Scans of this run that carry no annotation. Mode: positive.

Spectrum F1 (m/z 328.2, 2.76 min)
103.1 80
108.0 128
210.1 85
224.1 87
224.3 49
266.1 999
267.1 171
268.1 61
328.2 445
328.2 44

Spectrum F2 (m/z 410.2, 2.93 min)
108.2 23
113.9 25
233.1 24
277.7 24
295.8 25
332.1 122
333.1 44
366.1 29
377.0 26
410.2 999

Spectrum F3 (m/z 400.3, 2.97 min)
101.1 83
112.4 80
113.5 101
183.1 91
203.1 127
271.2 83
303.2 494
304.2 200
315.2 91
400.3 999

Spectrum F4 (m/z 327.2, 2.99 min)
46.4 77
108.0 96
149.1 82
210.1 105
224.1 102
266.1 999
267.1 132
285.3 67
308.1 91
327.2 147

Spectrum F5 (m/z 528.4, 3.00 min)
65.9 120
106.1 203
260.1 152
278.3 112
280.1 716
281.2 181
373.9 116
389.2 881
390.2 207
528.3 999

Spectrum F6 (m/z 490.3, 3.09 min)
135.1 631
152.1 87
159.0 289
202.1 113
216.1 83
232.1 305
245.6 79
259.1 600
260.1 98
490.3 999

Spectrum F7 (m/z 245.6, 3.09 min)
101.1 98
109.0 80
119.3 69
135.1 98
147.1 73
159.0 830
160.0 165
212.1 83
233.1 95
245.6 999

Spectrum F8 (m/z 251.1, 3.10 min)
150.0 31
163.0 48
177.0 181
178.0 38
179.0 78
233.1 183
234.1 43
235.1 56
249.1 999
251.1 340

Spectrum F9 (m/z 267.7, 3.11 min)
166.6 241
171.0 134
183.1 554
184.1 187
195.1 130
203.1 999
204.1 174
209.1 137
232.1 204
267.7 575

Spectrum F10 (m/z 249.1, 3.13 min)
152.0 80
174.0 57
177.0 182
178.0 53
179.0 66
196.1 74
198.1 91
233.1 157
235.1 115
249.1 999

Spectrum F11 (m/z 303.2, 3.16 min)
101.1 103
149.0 49
153.0 61
171.0 105
183.1 107
203.1 103
218.0 61
230.1 56
271.1 48
303.2 999

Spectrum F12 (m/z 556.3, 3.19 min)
172.0 58
238.9 62
312.1 50
362.1 50
556.3 999
556.4 53

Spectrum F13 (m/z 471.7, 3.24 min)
98.1 90
167.1 78
168.8 87
203.1 114
267.7 999
268.2 333
268.7 160
332.2 112
431.1 597
432.1 93

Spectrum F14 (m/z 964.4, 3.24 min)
123.1 59
175.0 56
330.1 52
431.1 999
431.2 54
432.1 158
433.1 110
434.1 60
493.1 54
961.2 51

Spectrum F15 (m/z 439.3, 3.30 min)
110.1 128
112.1 125
137.1 390
138.1 143
183.1 118
203.1 97
209.2 122
271.1 155
303.2 150
439.3 999

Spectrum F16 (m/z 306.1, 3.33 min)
137.0 119
152.0 90
174.1 95
202.0 753
203.1 160
220.1 162
288.1 829
289.1 285
304.2 153
306.1 999

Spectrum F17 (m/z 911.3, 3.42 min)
190.1 42
258.0 42
301.1 33
342.1 111
383.1 171
467.1 999
468.1 285
469.2 45

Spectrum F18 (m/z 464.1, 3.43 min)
190.1 116
230.1 218
258.0 999
259.0 89
273.1 228
301.1 127
342.1 215
383.1 406
384.1 79
464.1 189

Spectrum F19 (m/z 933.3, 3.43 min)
172.0 235
224.7 114
258.1 183
362.1 134
383.1 170
406.1 142
467.1 265
468.2 134
489.1 999
490.1 203

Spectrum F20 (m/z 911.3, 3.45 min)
190.1 65
258.0 58
273.1 44
301.1 82
342.1 125
383.1 279
384.1 45
467.1 999
468.1 174
469.1 45

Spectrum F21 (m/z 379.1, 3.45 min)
144.4 65
248.1 67
283.0 56
335.1 151
335.1 70
348.5 57
351.8 62
379.0 57
379.1 999
379.1 70

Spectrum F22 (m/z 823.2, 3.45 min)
190.1 50
258.0 116
301.1 48
342.1 177
343.1 47
383.1 281
384.1 70
467.1 999
468.1 306
469.1 49

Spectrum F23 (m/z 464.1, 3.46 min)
190.1 159
201.1 102
230.1 126
258.0 999
301.1 140
342.1 210
357.1 103
383.1 489
384.1 118
401.1 81

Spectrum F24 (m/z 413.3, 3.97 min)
101.1 45
151.0 43
153.1 62
153.1 46
183.1 89
203.1 76
221.2 51
303.2 91
315.2 60
413.2 999

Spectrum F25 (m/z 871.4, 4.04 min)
203.1 296
309.2 229
310.2 79
403.2 999
404.2 405
467.1 702
468.1 268
469.1 375
470.1 93
871.3 446

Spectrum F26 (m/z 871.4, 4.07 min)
203.1 421
309.2 166
403.2 999
404.2 375
405.2 84
467.1 514
468.1 213
469.1 263
470.1 101
871.3 299

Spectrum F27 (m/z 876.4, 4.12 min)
203.1 469
204.1 187
403.2 999
404.2 332
467.1 345
468.1 385
469.1 616
872.3 271
873.3 320
874.3 208

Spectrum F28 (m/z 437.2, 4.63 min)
277.0 22
287.4 28
295.0 27
303.1 21
359.9 24
414.9 26
420.3 27
437.2 999
437.3 42
437.6 33

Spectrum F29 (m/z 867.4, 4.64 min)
326.4 77
453.2 999
454.2 237
454.3 94
455.2 121
455.2 94
456.2 83
650.3 74
734.7 74
737.3 70

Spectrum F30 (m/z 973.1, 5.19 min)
517.0 922
518.0 342
519.0 999
520.0 270
521.0 290
522.0 104
523.0 61
971.1 69
973.1 143

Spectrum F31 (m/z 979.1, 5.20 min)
517.0 195
518.0 201
519.0 979
520.0 594
521.0 999
522.0 398
523.0 258
975.1 183
976.1 258
977.1 135

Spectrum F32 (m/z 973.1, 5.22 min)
493.6 38
517.0 908
518.0 406
519.0 999
520.0 335
521.0 326
522.0 48
971.0 70
973.1 129

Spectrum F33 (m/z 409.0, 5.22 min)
247.0 400
282.0 573
284.0 392
286.0 306
380.0 746
382.0 999
383.0 219
384.0 249
407.0 286
409.0 202

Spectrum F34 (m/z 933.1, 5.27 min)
354.3 67
474.3 63
477.1 999
478.1 517
479.1 467
480.1 91
481.1 186
482.5 61
520.7 67
744.9 71

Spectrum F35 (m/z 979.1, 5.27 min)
518.0 118
519.0 999
520.0 519
520.0 118
521.0 701
522.0 335
523.0 212
975.1 138
976.1 265
977.1 167

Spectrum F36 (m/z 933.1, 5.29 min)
179.0 50
477.1 999
478.1 257
478.1 81
479.1 810
480.1 258
481.0 171
482.1 77
832.6 51
848.3 50

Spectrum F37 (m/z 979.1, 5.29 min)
517.0 197
518.0 95
519.0 929
520.0 455
521.0 999
522.0 377
523.0 210
524.0 85
975.1 195
977.1 157

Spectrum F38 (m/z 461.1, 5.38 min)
99.5 83
149.5 85
184.0 106
199.1 999
200.1 330
201.1 341
202.1 179
458.1 657
459.1 859
461.1 274

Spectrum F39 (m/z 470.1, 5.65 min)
199.1 55
254.1 56
358.8 55
384.1 55
470.1 999

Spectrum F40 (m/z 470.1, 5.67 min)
108.7 11
322.7 12
384.0 10
385.1 15
397.9 11
423.9 11
424.4 13
426.1 16
450.1 9
470.1 999

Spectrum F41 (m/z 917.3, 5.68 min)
426.1 34
430.1 30
470.1 999
471.1 322
472.1 385
473.1 87
474.1 33
917.3 77

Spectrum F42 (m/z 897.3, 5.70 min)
329.2 50
344.0 85
345.1 75
430.1 510
431.1 109
432.1 159
448.1 999
449.1 304
450.1 453
451.1 116

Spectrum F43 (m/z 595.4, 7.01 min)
288.9 77
298.5 70
306.9 68
315.2 73
480.8 91
488.9 68
512.7 70
533.8 72
536.5 77
595.4 999

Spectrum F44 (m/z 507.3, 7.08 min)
155.0 82
171.1 80
220.9 63
288.9 102
353.1 74
426.2 75
443.1 64
470.1 69
507.2 83
507.3 999

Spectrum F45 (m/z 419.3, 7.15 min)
173.1 67
192.9 77
196.5 88
226.9 125
274.9 66
302.8 88
376.9 72
386.9 72
419.2 122
419.3 999

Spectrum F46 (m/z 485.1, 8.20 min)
279.2 73
352.9 69
363.1 69
371.1 80
412.9 84
456.8 71
482.3 71
482.8 98
483.4 71
485.1 999

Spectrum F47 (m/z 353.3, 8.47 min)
99.1 37
222.9 36
284.0 35
313.3 56
331.3 165
349.3 34
350.1 36
353.2 35
353.3 999
353.6 56

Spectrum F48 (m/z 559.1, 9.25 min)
218.9 68
243.9 68
286.9 68
288.9 89
321.2 68
424.9 64
501.9 76
526.4 79
559.1 999
559.4 180

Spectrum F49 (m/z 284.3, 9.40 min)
97.1 58
106.1 56
159.1 55
165.1 52
229.9 50
238.6 53
245.0 52
282.3 107
283.9 51
284.3 999

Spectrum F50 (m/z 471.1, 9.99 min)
128.1 38
172.1 254
173.1 44
286.0 51
288.0 54
392.4 39
467.5 52
468.5 68
468.8 64
471.1 999

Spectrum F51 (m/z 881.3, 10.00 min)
116.0 124
172.1 189
226.9 94
268.8 84
329.0 131
471.1 999
472.1 339
473.1 690
474.1 304
475.1 236

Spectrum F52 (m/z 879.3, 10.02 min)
159.0 79
172.1 282
226.9 274
286.0 89
362.9 107
471.1 999
472.1 286
473.1 447
474.1 201
475.1 138

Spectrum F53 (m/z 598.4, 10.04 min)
51.6 84
227.0 234
362.9 255
402.0 101
577.6 92
595.9 103
596.4 182
598.3 113
598.4 999
598.5 92

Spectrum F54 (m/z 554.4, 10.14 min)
227.0 79
254.6 88
277.2 77
516.4 73
543.4 71
551.9 145
552.4 147
554.3 70
554.4 999
554.6 70

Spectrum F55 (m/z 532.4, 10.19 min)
226.9 165
259.7 62
263.9 65
362.9 104
496.8 82
507.9 62
521.9 87
530.4 71
532.3 80
532.4 999

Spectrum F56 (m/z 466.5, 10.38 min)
135.1 37
159.0 39
185.8 39
226.9 49
242.3 38
329.2 39
434.2 39
466.3 458
466.5 999
466.8 229

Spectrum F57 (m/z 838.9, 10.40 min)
159.0 150
227.0 999
228.0 131
294.9 135
362.9 152
430.9 472
431.9 154
566.9 417
702.9 303
770.9 195

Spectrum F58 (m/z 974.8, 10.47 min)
226.9 999
294.9 257
362.9 238
430.9 349
566.9 144
702.9 236
770.8 270
838.8 138
906.8 127
936.0 115

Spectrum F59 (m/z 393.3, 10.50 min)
116.0 100
157.0 76
167.0 76
201.0 102
227.0 133
260.9 121
318.8 72
370.9 74
393.2 223
393.3 999

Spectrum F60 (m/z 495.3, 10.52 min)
159.0 162
226.9 999
288.9 72
290.9 104
362.9 196
381.3 130
408.9 83
430.9 89
493.4 91
495.3 686

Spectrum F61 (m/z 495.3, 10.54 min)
76.2 47
96.0 50
159.0 84
227.0 611
227.0 40
294.9 75
362.9 56
430.9 91
495.3 999
495.4 46

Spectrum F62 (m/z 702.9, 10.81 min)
159.0 329
227.0 874
228.0 102
362.9 456
364.9 84
430.9 999
431.9 174
498.9 312
566.9 128
634.9 102

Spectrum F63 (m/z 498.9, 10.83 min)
91.8 45
159.0 173
199.9 44
227.0 999
228.0 87
294.9 68
362.9 215
431.9 41
455.1 41
496.3 68

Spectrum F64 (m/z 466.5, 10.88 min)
87.4 61
227.0 125
331.3 66
341.1 64
362.9 111
388.5 60
463.8 70
464.2 75
464.3 66
466.5 999

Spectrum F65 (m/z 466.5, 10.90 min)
159.0 71
172.1 49
218.4 49
227.0 117
242.3 48
270.3 56
362.9 50
464.2 48
464.8 91
466.5 999

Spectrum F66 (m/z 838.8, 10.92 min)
159.0 160
227.0 999
294.9 175
362.9 300
430.9 363
498.9 270
566.9 456
567.9 190
634.9 214
702.9 238

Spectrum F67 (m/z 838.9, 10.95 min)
159.0 152
227.0 999
362.9 264
430.9 231
498.9 118
566.9 440
634.9 180
702.9 144
770.9 169
838.8 115

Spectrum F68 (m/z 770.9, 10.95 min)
159.0 390
227.0 999
294.9 147
362.9 754
430.9 276
498.9 410
499.9 120
566.9 531
634.9 353
753.8 114

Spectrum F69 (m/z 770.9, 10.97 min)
159.0 585
226.9 999
362.9 273
430.9 312
487.2 88
498.9 638
566.9 337
634.9 245
702.9 207
767.5 154

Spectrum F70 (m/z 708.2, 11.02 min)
128.9 211
159.0 416
174.9 225
226.9 470
378.9 201
402.8 206
628.4 215
664.0 313
705.5 456
708.2 999

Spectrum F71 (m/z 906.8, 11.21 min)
159.0 249
227.0 999
362.9 204
430.9 405
498.9 181
566.9 282
634.9 320
702.9 274
770.9 239
838.8 156

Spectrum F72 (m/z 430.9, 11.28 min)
91.0 61
159.0 198
159.0 61
198.7 58
199.0 52
199.5 69
226.9 53
227.0 999
227.0 56
228.0 109

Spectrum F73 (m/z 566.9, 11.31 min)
157.0 97
159.0 247
227.0 999
227.9 150
294.9 306
362.9 922
364.9 86
430.9 573
431.9 87
498.9 132

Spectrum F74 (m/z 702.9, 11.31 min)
158.6 75
159.0 207
226.9 999
228.0 107
255.0 77
362.9 163
430.9 744
498.9 230
499.9 83
566.9 88

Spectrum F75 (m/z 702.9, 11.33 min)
159.0 364
227.0 999
294.9 125
362.9 369
430.9 912
431.9 180
498.9 210
566.9 184
634.9 123
702.9 144

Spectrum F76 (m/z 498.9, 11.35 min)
159.0 100
227.0 999
228.0 64
229.0 40
294.9 94
362.9 232
363.0 47
430.9 63
467.3 59
496.3 41

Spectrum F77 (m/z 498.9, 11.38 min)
72.0 77
159.0 175
184.9 57
227.0 999
228.0 112
235.1 66
294.9 73
295.9 59
362.9 378
430.9 91

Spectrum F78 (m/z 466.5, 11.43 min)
159.0 97
227.0 102
243.9 53
261.2 90
376.7 50
419.3 55
430.9 93
441.2 62
466.5 999
466.8 51

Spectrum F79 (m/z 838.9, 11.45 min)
159.0 257
227.0 999
294.9 89
362.9 220
430.9 323
498.9 174
566.9 466
634.9 185
702.9 383
770.9 137

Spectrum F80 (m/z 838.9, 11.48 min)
159.0 264
226.9 999
294.9 88
362.9 217
430.9 138
498.9 165
566.9 369
634.9 90
702.9 226
770.8 142

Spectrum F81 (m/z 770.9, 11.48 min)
75.2 97
159.0 388
226.9 999
362.9 264
363.0 105
430.9 352
498.9 347
566.9 220
634.9 324
770.8 99

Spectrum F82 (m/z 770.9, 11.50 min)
159.0 344
226.9 999
253.1 90
362.9 341
430.9 266
498.9 538
566.9 241
634.9 219
636.9 108
702.9 103

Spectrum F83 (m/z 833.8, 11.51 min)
159.0 78
226.9 999
294.9 71
362.9 175
430.9 380
498.9 78
566.9 110
634.9 213
702.9 162
770.9 145

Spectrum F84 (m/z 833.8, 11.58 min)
159.0 203
226.9 999
296.9 104
362.9 284
430.9 218
498.9 146
566.9 377
634.9 326
702.9 243
770.8 168

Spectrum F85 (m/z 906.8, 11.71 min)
159.0 219
226.9 999
228.0 126
362.9 261
430.9 123
566.9 135
634.9 250
702.9 277
770.9 272
906.6 165

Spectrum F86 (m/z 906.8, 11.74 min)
159.0 194
227.0 999
362.9 376
430.9 317
498.9 247
566.9 265
634.9 485
702.9 157
770.9 395
838.8 160

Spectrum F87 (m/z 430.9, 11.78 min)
159.0 115
226.9 999
228.0 109
294.9 41
362.9 52

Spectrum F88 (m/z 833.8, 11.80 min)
226.9 999
242.9 96
294.9 198
362.9 531
430.9 252
634.9 176
685.4 104
702.9 342
806.9 131
834.1 104

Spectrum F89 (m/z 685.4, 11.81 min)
159.0 56
199.0 34
216.9 31
228.0 35
448.9 31
498.9 47
566.9 31
634.9 37
651.9 36
685.4 999

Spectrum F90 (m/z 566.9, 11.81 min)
91.0 56
159.0 295
226.9 999
294.9 255
295.9 58
362.9 682
363.9 79
430.9 306
498.9 63
566.9 91

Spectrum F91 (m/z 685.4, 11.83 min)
135.1 29
159.0 40
227.0 84
249.2 28
284.9 40
320.9 28
396.9 28
447.1 29
685.4 999
685.6 31

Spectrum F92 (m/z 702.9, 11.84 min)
159.0 455
227.0 999
228.0 116
362.9 269
430.9 967
431.9 111
498.9 208
566.9 247
634.9 181
702.9 121

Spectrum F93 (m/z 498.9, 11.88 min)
159.0 144
227.0 999
245.0 37
294.9 81
362.9 216
430.9 89
431.9 37

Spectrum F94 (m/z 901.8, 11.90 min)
116.5 138
159.0 227
227.0 999
294.9 151
362.9 238
430.9 204
566.9 204
634.9 185
702.9 131
770.9 272

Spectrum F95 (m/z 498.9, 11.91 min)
107.3 57
159.0 247
227.0 999
294.9 106
362.9 262
364.9 68
430.9 79
433.0 64
496.3 70
496.8 63

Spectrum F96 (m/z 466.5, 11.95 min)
98.4 51
159.0 112
181.1 59
227.0 266
233.1 52
277.2 53
305.2 51
337.2 57
464.6 91
466.5 999

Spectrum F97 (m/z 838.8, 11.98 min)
159.0 317
227.0 999
228.0 142
362.9 389
430.9 567
498.9 233
566.9 695
634.9 265
702.9 433
770.9 175

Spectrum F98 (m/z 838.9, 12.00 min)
227.0 999
362.9 321
430.9 412
498.9 160
566.9 517
567.9 107
634.9 162
702.9 440
770.8 151
838.6 93

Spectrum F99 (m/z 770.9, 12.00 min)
126.9 54
159.0 117
226.9 999
362.9 213
430.9 286
498.9 470
500.9 61
566.9 306
634.9 101
702.9 72

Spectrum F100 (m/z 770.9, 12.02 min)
159.0 225
226.9 999
294.9 79
362.9 215
364.9 75
430.9 375
498.9 357
566.9 200
634.9 141
702.9 114

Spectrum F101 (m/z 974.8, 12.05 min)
159.0 117
227.0 999
294.9 134
362.9 405
430.9 261
566.9 314
634.9 217
702.9 318
770.9 359
838.8 282

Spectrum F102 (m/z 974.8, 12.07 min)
159.0 162
227.0 999
362.9 447
430.9 382
566.9 155
634.9 150
702.9 362
770.8 325
838.8 379
974.8 122

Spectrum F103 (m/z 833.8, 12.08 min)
159.0 289
227.0 999
294.9 179
362.9 179
430.9 400
566.9 472
620.1 86
634.9 135
647.6 91
702.9 312

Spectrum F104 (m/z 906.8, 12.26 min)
159.0 170
227.0 999
362.9 315
430.9 184
498.9 158
566.9 284
634.9 326
702.9 313
770.9 273
906.6 140

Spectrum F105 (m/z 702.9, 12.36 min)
159.0 206
227.0 999
228.0 96
294.9 107
362.9 734
430.9 848
431.9 216
498.9 296
566.9 116
634.9 121

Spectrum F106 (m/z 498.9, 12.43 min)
126.2 45
131.3 47
159.0 222
227.0 999
228.0 152
295.0 55
362.9 127
363.9 77
430.9 81
497.4 43

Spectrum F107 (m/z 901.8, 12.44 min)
159.0 216
227.0 999
354.9 134
362.9 406
430.9 187
498.9 163
566.9 212
634.9 266
702.9 295
770.9 235

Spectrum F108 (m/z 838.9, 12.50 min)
159.0 106
227.0 999
294.9 98
362.9 303
430.9 281
566.9 465
634.9 145
702.9 376
770.9 120
838.8 110

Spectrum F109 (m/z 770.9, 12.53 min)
159.0 268
227.0 999
362.9 461
430.9 376
431.9 101
498.9 190
499.9 99
566.9 310
634.9 139
702.9 156

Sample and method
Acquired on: maXis
Study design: A reference library of FDA-approved and NIH clinical collection drugs dissolved in DMSO was analysed by LC-MS/MS to build spectral library entries. Each run holds pooled compounds from plate wells, so there is no biological comparison.
Preparation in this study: Compounds in DMSO at 10 mM, pooled from plate wells, analysed by LC-MS/MS on a maXis qTOF.
Run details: material: pooled drug library compounds in DMSO; run type: standard; extract: DMSO
Title: FDA(Selleckchemicals) NIHcollectionIandII
